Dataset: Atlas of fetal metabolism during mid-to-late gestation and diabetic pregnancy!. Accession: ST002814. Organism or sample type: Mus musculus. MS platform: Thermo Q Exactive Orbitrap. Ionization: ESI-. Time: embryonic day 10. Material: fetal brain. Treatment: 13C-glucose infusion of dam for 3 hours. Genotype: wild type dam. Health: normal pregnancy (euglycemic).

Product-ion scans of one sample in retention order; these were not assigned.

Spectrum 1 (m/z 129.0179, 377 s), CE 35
59.0125: 2.9; 70.0287: 7.1; 72.9918: 6.1; 86.0233: 2.4; 87.0440: 10.1; 88.0389: 100.0; 89.0427: 4.0; 114.0184: 26.8; 124.9006: 2.6

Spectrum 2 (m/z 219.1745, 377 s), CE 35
60.9917: 3.5; 99.0439: 0.6; 219.1746: 100.0

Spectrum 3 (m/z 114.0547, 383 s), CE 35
66.0334: 1.5; 68.9943: 1.4; 71.0124: 12.3; 109.0403: 0.6; 114.0547: 100.0

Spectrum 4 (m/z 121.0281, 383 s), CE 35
93.0330: 9.1; 94.9914: 4.1; 104.8910: 2.8; 107.9005: 2.8; 121.0281: 100.0

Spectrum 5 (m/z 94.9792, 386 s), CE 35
76.9686: 100.0; 94.9791: 50.8

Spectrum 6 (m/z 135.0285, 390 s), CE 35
59.0124: 3.6; 71.0125: 2.7; 72.9916: 12.9; 75.0073: 100.0; 76.0107: 2.3; 89.0229: 5.0; 117.0179: 7.4; 135.0285: 69.4

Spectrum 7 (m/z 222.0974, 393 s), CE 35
57.0331: 9.9; 59.0124: 10.1; 59.9839: 8.0; 60.9917: 100.0; 71.0124: 10.2; 73.0280: 39.3; 83.0123: 6.4; 87.0072: 4.7; 101.0230: 33.2; 127.0407: 2.6; 130.0496: 9.6; 156.9419: 11.7; 164.0376: 3.7

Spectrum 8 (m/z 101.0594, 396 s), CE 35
57.0332: 31.8; 59.0125: 50.2; 59.0237: 16.7; 59.0487: 7.4; 60.0077: 100.0; 67.9891: 6.6; 73.0281: 7.0

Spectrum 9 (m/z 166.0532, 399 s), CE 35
68.9943: 8.4; 69.0080: 1.3; 79.9559: 36.0; 80.9638: 2.8; 92.9265: 1.3; 96.0189: 4.3; 122.0316: 1.0; 124.0139: 23.4; 142.0248: 1.4; 166.0531: 100.0

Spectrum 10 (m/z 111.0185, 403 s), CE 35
80.9637: 100.0; 83.0123: 35.2; 111.0185: 45.0

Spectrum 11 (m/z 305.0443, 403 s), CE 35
74.0232: 9.2; 86.0233: 2.1; 92.9267: 8.8; 94.9236: 100.0; 99.0551: 4.9; 128.0339: 14.8; 143.0448: 24.3; 160.0068: 5.4; 166.0534: 5.7; 166.0680: 2.6; 179.0457: 2.7; 182.0623: 2.1; 196.0638: 9.6; 226.0537: 2.9

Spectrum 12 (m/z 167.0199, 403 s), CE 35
68.9943: 8.1; 69.0079: 2.6; 79.9559: 1.9; 92.9265: 1.4; 96.0189: 7.7; 97.0027: 2.0; 124.0138: 52.8; 132.8667: 2.8; 142.0243: 3.8; 167.0198: 100.0

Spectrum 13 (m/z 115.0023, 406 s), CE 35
71.0124: 100.0; 78.9175: 3.8; 115.0022: 8.9

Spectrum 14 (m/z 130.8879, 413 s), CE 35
74.0231: 0.7; 87.0438: 5.4; 94.9235: 1.3; 130.8878: 100.0

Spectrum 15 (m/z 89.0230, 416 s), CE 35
63.9239: 1.0; 71.0124: 5.3; 75.0536: 1.1; 87.0076: 2.4; 89.0230: 100.0

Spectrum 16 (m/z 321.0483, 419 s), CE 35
78.9576: 100.0; 96.9684: 27.5; 125.0341: 65.7; 176.9947: 20.4; 195.0054: 56.9; 229.7378: 5.3; 264.8963: 5.8; 321.0505: 9.0

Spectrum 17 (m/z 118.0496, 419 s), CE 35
72.0077: 96.1; 74.0233: 100.0; 75.0266: 2.1; 118.0496: 38.8

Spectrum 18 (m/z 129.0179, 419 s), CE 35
57.0332: 33.0; 58.9925: 35.9; 67.0175: 77.4; 68.9943: 42.5; 71.0122: 3.3; 74.0231: 3.2; 83.0123: 4.9; 85.0281: 100.0; 85.0501: 3.0; 86.0592: 3.3; 88.0391: 36.9; 92.9266: 10.4; 113.8729: 3.0; 129.0181: 15.4

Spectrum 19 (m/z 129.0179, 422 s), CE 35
69.0331: 7.5; 69.8821: 3.2; 74.0233: 24.8; 85.0388: 4.0; 85.0644: 4.4; 87.0437: 100.0; 87.0550: 30.0; 88.0390: 16.5; 88.0473: 6.3; 89.0424: 17.7; 92.9266: 4.0; 94.9235: 5.9; 113.0230: 7.9; 113.0344: 3.7

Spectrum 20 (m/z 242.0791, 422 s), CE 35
54.0354: 3.9; 78.9576: 100.0; 114.0547: 13.6; 152.9946: 14.4; 153.9984: 11.2; 168.0419: 36.5; 169.0458: 38.3

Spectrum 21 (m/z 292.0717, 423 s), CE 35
78.9575: 16.6; 152.9946: 13.9; 168.0419: 40.2; 171.0050: 3.9; 242.0792: 100.0

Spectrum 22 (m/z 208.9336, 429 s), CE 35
57.0334: 12.5; 59.0127: 8.0; 71.0126: 7.5; 72.9917: 53.0; 75.0076: 12.8; 85.0285: 7.8; 87.0074: 100.0; 101.0231: 8.3; 111.0076: 9.1; 129.0183: 11.3; 142.9972: 32.6; 147.0290: 7.8; 154.9462: 50.2; 172.9565: 43.8

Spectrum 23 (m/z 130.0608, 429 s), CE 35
88.0390: 100.0; 88.0596: 2.0

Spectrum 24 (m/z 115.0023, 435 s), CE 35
71.0124: 100.0; 115.0023: 8.2

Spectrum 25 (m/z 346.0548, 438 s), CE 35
78.9576: 100.0; 96.9682: 33.6; 134.0457: 14.2; 138.9791: 2.9; 150.9789: 5.0; 211.0008: 2.9; 346.0563: 2.9

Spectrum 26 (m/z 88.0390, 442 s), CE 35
71.0125: 0.8; 88.0390: 100.0

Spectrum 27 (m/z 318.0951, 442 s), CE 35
60.9917: 22.4; 78.9576: 45.3; 96.9682: 9.4; 122.9837: 4.2; 124.9995: 35.6; 128.0339: 5.2; 152.9946: 25.2; 167.0101: 3.4; 171.0052: 100.0; 181.0257: 4.9; 182.0576: 12.2; 197.0210: 28.2; 226.0478: 10.7; 256.0950: 3.2

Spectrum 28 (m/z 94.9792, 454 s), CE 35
76.9686: 100.0; 94.9791: 55.3

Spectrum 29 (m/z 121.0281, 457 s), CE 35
62.9315: 1.3; 80.9295: 1.6; 93.0332: 7.8; 94.9917: 3.7; 121.0282: 100.0

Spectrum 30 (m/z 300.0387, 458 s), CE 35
71.0124: 3.8; 79.9557: 4.0; 87.0074: 2.6; 115.0023: 16.6; 124.0059: 100.0; 126.0020: 2.7; 154.0611: 3.1; 175.0235: 24.0

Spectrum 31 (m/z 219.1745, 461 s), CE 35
85.0473: 0.8; 88.0393: 1.3; 89.0230: 2.4; 89.0421: 0.7; 90.0261: 1.2; 128.0339: 2.2; 129.0373: 3.0; 130.0407: 1.4; 147.0475: 0.5; 175.0794: 1.8; 176.0830: 0.6; 219.1746: 100.0

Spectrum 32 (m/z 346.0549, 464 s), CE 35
78.9576: 100.0; 96.9681: 35.2; 124.0060: 8.6; 134.0458: 13.3; 138.9790: 3.2; 150.9787: 4.4; 211.0000: 2.5; 346.0565: 3.4

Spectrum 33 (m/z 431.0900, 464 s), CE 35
74.0233: 7.4; 86.0232: 3.5; 99.0549: 4.2; 124.0059: 100.0; 128.0339: 26.0; 143.0447: 44.3; 146.0444: 3.7; 160.0061: 11.0; 177.0328: 4.2; 179.0450: 11.4; 210.0875: 12.1; 254.0776: 8.2; 272.0883: 7.6; 306.0757: 5.9

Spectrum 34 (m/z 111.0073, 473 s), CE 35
55.0770: 5.5; 68.9943: 100.0; 69.8963: 6.5; 83.0126: 5.6; 85.0279: 5.3; 85.9471: 6.6

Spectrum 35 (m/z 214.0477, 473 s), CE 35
78.9576: 59.0; 140.0103: 100.0; 152.9946: 23.5; 171.0049: 2.1; 214.0477: 38.5

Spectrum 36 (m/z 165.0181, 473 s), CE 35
75.0072: 3.0; 79.9559: 12.5; 93.0331: 2.0; 121.0281: 100.0; 122.0313: 3.0; 165.0181: 7.1

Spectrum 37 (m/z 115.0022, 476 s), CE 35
57.0295: 2.8; 68.9945: 10.9; 71.0124: 100.0; 71.0490: 9.9; 87.0075: 8.8; 97.0280: 3.3; 115.0026: 5.4

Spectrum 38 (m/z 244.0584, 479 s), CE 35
60.9917: 60.5; 78.9576: 100.0; 95.9603: 29.0; 96.9682: 70.0; 122.9838: 24.3; 138.9789: 3.6; 152.0106: 18.4

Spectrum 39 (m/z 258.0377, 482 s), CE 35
78.9575: 5.7; 102.0546: 29.5; 110.9842: 8.6; 128.0340: 35.6; 146.0446: 100.0; 146.0918: 2.6; 253.1564: 2.7

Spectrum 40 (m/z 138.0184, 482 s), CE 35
59.9909: 24.9; 73.0281: 99.3; 78.9575: 100.0; 100.9065: 37.2

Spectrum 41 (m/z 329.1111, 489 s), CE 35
102.0546: 28.3; 128.0339: 33.3; 146.0445: 100.0

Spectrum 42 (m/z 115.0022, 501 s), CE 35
59.0125: 26.1; 68.9944: 9.1; 71.0124: 100.0; 71.0402: 4.5; 71.0488: 14.1; 87.0073: 5.3; 115.0018: 7.1

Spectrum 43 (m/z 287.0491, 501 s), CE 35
77.0910: 2.6; 88.0390: 18.1; 88.8698: 2.2; 105.0395: 2.8; 115.0026: 9.9; 118.1345: 2.5; 132.0288: 100.0; 154.0099: 2.9; 166.0167: 4.1; 172.0088: 6.8

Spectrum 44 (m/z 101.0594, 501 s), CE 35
57.0331: 48.7; 59.0125: 67.0; 59.0237: 19.3; 59.0490: 8.1; 60.0077: 100.0; 70.8841: 5.8; 72.0077: 16.5; 73.0278: 9.3; 74.0231: 10.5; 78.9576: 8.6; 88.0460: 6.6

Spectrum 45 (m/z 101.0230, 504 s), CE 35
55.0176: 3.0; 56.9944: 100.0; 60.9917: 54.1; 71.0125: 3.2; 83.0121: 3.2; 99.0411: 4.5; 101.0227: 6.2

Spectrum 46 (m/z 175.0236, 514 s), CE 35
69.0332: 11.5; 85.0282: 3.4; 87.0074: 100.0; 87.0298: 2.3; 88.0107: 7.3; 113.0230: 7.9

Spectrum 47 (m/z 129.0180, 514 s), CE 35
59.0125: 3.4; 69.0333: 2.4; 71.0124: 12.5; 72.0076: 2.1; 85.0279: 2.0; 87.0436: 17.6; 88.0390: 100.0; 89.0423: 2.2; 114.0182: 7.3; 115.0022: 27.0

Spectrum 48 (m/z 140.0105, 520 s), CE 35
78.9576: 100.0; 140.0105: 7.6

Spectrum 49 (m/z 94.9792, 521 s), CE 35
76.9686: 100.0; 94.9792: 52.9

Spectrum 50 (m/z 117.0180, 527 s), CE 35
60.9917: 4.6; 73.0281: 100.0; 74.0313: 4.9; 99.0073: 8.7; 117.0179: 24.6

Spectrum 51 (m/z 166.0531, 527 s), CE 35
68.9943: 14.2; 79.0286: 3.2; 79.9559: 34.6; 80.9637: 3.2; 94.0282: 1.8; 122.0234: 25.0; 123.0184: 2.1; 123.0266: 1.2; 166.0530: 100.0

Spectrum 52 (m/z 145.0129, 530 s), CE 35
57.0331: 8.8; 71.0126: 2.4; 73.0280: 15.3; 74.0319: 2.0; 83.0125: 2.2; 99.0075: 3.1; 100.9946: 2.3; 101.0229: 100.0; 101.0485: 2.1; 102.0264: 11.0; 145.0128: 9.6

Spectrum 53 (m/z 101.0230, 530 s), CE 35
56.9944: 100.0; 57.0332: 5.7; 60.9917: 47.5; 73.0281: 8.6; 91.0955: 3.4; 99.0412: 3.6; 101.0229: 46.3

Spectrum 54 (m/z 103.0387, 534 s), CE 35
57.0332: 9.7; 59.0125: 100.0; 59.0489: 2.2; 60.0077: 12.5

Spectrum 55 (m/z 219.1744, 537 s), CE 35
78.9575: 1.8; 200.9019: 1.1; 219.1747: 100.0

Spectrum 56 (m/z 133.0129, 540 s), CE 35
71.0124: 45.8; 72.0158: 3.0; 72.9916: 9.1; 78.9576: 2.8; 89.0230: 7.2; 96.9682: 13.9; 115.0023: 100.0; 116.0056: 13.1; 133.0128: 39.6

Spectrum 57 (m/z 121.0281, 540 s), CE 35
65.0798: 3.7; 79.9559: 4.5; 93.0330: 12.4; 94.0279: 4.1; 121.0281: 100.0

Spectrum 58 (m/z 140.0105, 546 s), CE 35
78.9576: 100.0; 96.9679: 2.7; 122.9055: 99.0; 140.0103: 6.3

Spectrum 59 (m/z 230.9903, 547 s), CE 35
71.0124: 7.2; 115.0023: 34.3; 133.0128: 100.0

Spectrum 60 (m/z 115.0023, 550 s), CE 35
68.9942: 5.1; 71.0124: 100.0; 71.0488: 4.6; 72.0157: 8.0; 115.0024: 10.8

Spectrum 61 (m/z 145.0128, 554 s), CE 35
52.9605: 8.3; 56.9945: 58.4; 57.0332: 10.4; 73.0283: 17.6; 74.0234: 36.5; 78.9577: 24.2; 83.0490: 42.8; 101.0229: 100.0; 101.0597: 49.8; 102.0546: 70.8; 128.0343: 36.1; 145.0131: 16.0

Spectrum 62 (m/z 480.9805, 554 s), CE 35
78.9575: 23.3; 158.9241: 100.0; 174.0132: 3.1; 176.9346: 8.4; 238.8902: 6.5; 256.9616: 16.9; 296.1425: 3.1; 357.8439: 3.1; 383.0046: 11.1; 400.4300: 3.8; 401.0156: 11.9; 411.0465: 2.8

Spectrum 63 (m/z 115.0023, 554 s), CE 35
59.0123: 11.0; 60.9917: 44.6; 72.0074: 6.5; 72.0159: 24.0; 72.9683: 14.8; 73.0191: 29.2; 73.0281: 100.0; 74.9926: 8.4; 76.0973: 6.2; 102.0996: 6.1

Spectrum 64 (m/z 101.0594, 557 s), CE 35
57.0333: 39.6; 59.0125: 100.0; 59.0237: 16.3; 59.0488: 9.1; 60.0077: 46.5; 72.0074: 4.0; 73.0281: 5.1; 76.9577: 4.7

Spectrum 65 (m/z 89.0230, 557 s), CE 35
54.1891: 5.6; 54.4220: 6.5; 59.0125: 21.2; 74.9893: 100.0; 75.9608: 11.5

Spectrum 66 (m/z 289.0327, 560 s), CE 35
57.0331: 3.5; 78.9576: 54.0; 85.0279: 2.4; 87.0075: 15.4; 96.9682: 100.0; 101.0230: 5.2; 111.0075: 3.6; 129.0178: 5.8; 131.0810: 2.7; 138.9790: 3.0; 147.0278: 2.9; 173.1022: 2.7; 190.9507: 20.4; 191.0184: 2.7

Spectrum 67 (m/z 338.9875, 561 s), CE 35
53.0723: 3.7; 67.0359: 3.9; 78.9576: 100.0; 96.9682: 13.0; 103.8800: 4.0; 168.9895: 64.8; 193.1225: 5.1

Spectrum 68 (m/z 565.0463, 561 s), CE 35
78.9576: 100.0; 96.9682: 64.0; 111.0187: 11.1; 138.9794: 5.9; 150.9796: 5.9; 158.9240: 24.0; 192.9908: 4.7; 211.0005: 17.9; 241.0112: 23.6; 272.9564: 18.9; 280.0233: 9.9; 320.9782: 7.7; 323.0282: 63.7; 384.9829: 8.8

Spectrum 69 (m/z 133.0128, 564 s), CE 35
71.0125: 45.2; 72.0159: 3.5; 72.9917: 8.4; 89.0231: 7.3; 115.0023: 100.0; 116.0057: 12.2; 133.0129: 40.6

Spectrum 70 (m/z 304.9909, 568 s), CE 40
57.0333: 19.2; 74.0234: 12.9; 75.0073: 33.0; 87.0074: 100.0; 89.0228: 13.2; 98.9541: 12.3; 116.9273: 12.5; 128.0340: 25.1; 129.0179: 40.1; 135.0285: 80.3; 136.0328: 13.0; 137.0324: 50.5; 143.0447: 26.8; 147.0287: 16.3

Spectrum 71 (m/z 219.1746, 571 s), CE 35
219.0968: 1.0; 219.1294: 0.9; 219.1747: 100.0; 219.2310: 0.5; 219.2653: 1.2

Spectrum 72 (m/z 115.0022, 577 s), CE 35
50.9736: 3.6; 59.0125: 6.4; 68.9945: 12.6; 71.0125: 100.0; 71.0489: 12.6; 98.0237: 3.9; 115.0026: 11.5

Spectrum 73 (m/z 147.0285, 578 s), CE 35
59.0123: 58.3; 85.0281: 58.7; 87.0070: 72.0; 129.0178: 80.7; 139.0793: 34.3; 147.0283: 100.0

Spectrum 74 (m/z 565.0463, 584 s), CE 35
78.9576: 100.0; 96.9682: 65.3; 111.0191: 8.6; 138.9791: 5.6; 150.9795: 7.9; 158.9242: 18.2; 176.9357: 4.7; 211.0000: 17.4; 241.0110: 16.7; 272.9569: 17.7; 280.0218: 11.3; 320.9789: 8.9; 323.0285: 51.7; 384.9853: 10.4

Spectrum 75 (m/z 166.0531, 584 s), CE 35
68.9944: 16.6; 79.9559: 33.9; 80.9637: 2.4; 122.0312: 1.4; 166.0531: 100.0

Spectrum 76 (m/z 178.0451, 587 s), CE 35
53.0778: 13.0; 65.9969: 21.7; 78.9576: 64.5; 87.0076: 43.2; 90.9221: 83.5; 99.0014: 18.9; 99.0073: 21.4; 108.9328: 100.0; 135.0181: 24.8; 158.9861: 24.0; 161.0447: 28.5

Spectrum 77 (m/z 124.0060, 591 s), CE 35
74.9894: 13.7; 77.0634: 15.3; 79.9561: 28.8; 109.8752: 16.6; 114.0284: 16.4; 124.0060: 100.0

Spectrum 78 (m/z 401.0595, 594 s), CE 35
58.0284: 5.9; 84.0442: 2.0; 96.0076: 56.0; 96.9586: 15.6; 96.9917: 3.2; 102.0545: 2.4; 128.0339: 100.0; 146.0445: 26.1; 155.0449: 15.4; 156.0292: 2.0; 182.0446: 26.1; 226.0349: 11.6; 285.0722: 19.5

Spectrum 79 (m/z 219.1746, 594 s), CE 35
78.9576: 0.8; 200.9012: 0.7; 219.1747: 100.0

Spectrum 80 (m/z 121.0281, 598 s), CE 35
56.8947: 4.3; 64.0898: 3.6; 69.9891: 3.5; 93.0332: 15.0; 94.9915: 21.9; 121.0281: 100.0

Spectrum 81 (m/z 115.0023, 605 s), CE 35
68.9944: 13.6; 71.0125: 100.0; 71.0489: 15.3; 98.0231: 6.3; 115.0021: 7.1

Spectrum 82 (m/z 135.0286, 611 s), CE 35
59.0124: 7.2; 71.0124: 4.5; 72.9917: 18.0; 75.0073: 100.0; 78.9576: 7.2; 89.0229: 9.7; 90.9701: 25.9; 109.9408: 17.0; 117.0088: 6.7; 117.0180: 5.9; 135.0285: 62.4

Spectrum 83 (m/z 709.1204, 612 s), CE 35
74.0233: 10.9; 128.0338: 70.7; 143.0448: 100.0; 146.0448: 12.3; 160.0063: 33.3; 177.0327: 11.9; 179.0449: 36.2; 197.0553: 9.4; 210.0875: 31.4; 254.0775: 57.5; 272.0884: 90.6; 288.0648: 15.9; 304.0601: 13.8; 306.0760: 99.6

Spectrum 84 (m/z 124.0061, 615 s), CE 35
79.9560: 37.8; 87.9236: 20.7; 101.9602: 25.0; 124.0059: 100.0

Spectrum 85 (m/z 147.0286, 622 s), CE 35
59.0123: 23.2; 85.0279: 54.4; 87.0073: 95.8; 129.0176: 29.2; 147.0281: 100.0

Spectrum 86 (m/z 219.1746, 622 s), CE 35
78.9575: 0.8; 96.9585: 1.3; 98.9547: 1.2; 219.1746: 100.0

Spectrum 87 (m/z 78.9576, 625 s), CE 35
78.9363: 1.0; 78.9576: 100.0

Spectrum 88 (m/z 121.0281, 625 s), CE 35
64.0465: 5.2; 93.0335: 16.7; 94.9917: 28.6; 121.0281: 100.0

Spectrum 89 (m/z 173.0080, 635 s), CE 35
85.0077: 2.4; 85.0281: 100.0; 86.0315: 8.3; 111.0074: 8.4; 129.0179: 15.5

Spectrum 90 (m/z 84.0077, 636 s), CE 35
55.0964: 80.8; 57.7563: 84.7; 58.2842: 100.0

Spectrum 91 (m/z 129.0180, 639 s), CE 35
58.9925: 19.2; 68.9943: 15.4; 85.0281: 100.0; 85.0483: 2.5; 86.0314: 14.9; 129.0176: 7.0
